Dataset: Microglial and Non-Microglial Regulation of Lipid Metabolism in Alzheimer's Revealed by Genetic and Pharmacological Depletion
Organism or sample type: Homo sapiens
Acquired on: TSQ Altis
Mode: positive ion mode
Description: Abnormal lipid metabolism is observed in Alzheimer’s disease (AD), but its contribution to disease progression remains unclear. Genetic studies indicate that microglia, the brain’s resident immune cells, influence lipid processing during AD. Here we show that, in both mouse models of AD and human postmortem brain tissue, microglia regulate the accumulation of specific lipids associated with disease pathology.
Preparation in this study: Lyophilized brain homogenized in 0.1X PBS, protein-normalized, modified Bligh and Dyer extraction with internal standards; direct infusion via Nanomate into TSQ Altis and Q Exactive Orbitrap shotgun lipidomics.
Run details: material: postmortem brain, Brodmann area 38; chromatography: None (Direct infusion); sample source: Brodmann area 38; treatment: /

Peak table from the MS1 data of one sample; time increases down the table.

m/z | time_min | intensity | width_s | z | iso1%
879.3 | 0.08 | 2.9e5 | 9 | - | -
811.0 | 0.08 | 2.4e5 | 6 | - | -
976.7 | 0.08 | 2.4e5 | 19 | - | -
570.3 | 0.10 | 3.8e5 | 43 | - | -
637.8 | 0.10 | 2.9e5 | 7 | - | -
918.5 | 0.12 | 4.0e5 | 17 | - | -
561.7 | 0.12 | 2.0e5 | 6 | - | -
865.0 | 0.13 | 2.6e5 | 9 | - | -
725.8 | 0.15 | 3.6e5 | 7 | - | -
974.6 | 0.15 | 3.4e5 | 6 | - | -
939.3 | 0.15 | 3.2e5 | 12 | - | -
925.2 | 0.15 | 3.1e5 | 20 | - | -
908.1 | 0.15 | 3.0e5 | 25 | - | -
986.2 | 0.15 | 2.9e5 | 4 | - | -
646.2 | 0.15 | 2.5e5 | 18 | - | -
937.2 | 0.17 | 3.4e5 | 16 | - | -
672.9 | 0.18 | 3.7e5 | 13 | - | -
865.9 | 0.18 | 3.3e5 | 10 | - | -
826.8 | 0.18 | 3.1e5 | 11 | - | -
917.0 | 0.18 | 3.0e5 | 6 | - | -
872.4 | 0.18 | 2.7e5 | 8 | - | -
755.7 | 0.20 | 4.0e5 | 6 | - | -
551.2 | 0.20 | 3.8e5 | 50 | - | -
890.2 | 0.20 | 3.4e5 | 10 | - | -
950.7 | 0.20 | 3.1e5 | 10 | - | -
952.2 | 0.20 | 2.2e5 | 17 | - | -
591.6 | 0.22 | 3.7e5 | 36 | - | -
711.7 | 0.22 | 3.5e5 | 8 | - | -
893.7 | 0.22 | 3.4e5 | 24 | - | -
876.2 | 0.22 | 3.0e5 | 14 | - | -
535.7 | 0.22 | 2.9e5 | 7 | - | -
879.8 | 0.22 | 2.6e5 | 8 | - | -
909.7 | 0.23 | 3.7e5 | 31 | - | -
586.0 | 0.23 | 3.7e5 | 13 | - | -
602.4 | 0.25 | 3.9e5 | 299 | - | -
935.8 | 0.25 | 3.1e5 | 10 | - | -
995.9 | 0.25 | 2.8e5 | 13 | - | -
980.9 | 0.25 | 2.6e5 | 13 | - | -
556.9 | 0.27 | 3.7e5 | 46 | - | -
773.2 | 0.27 | 3.3e5 | 7 | - | -
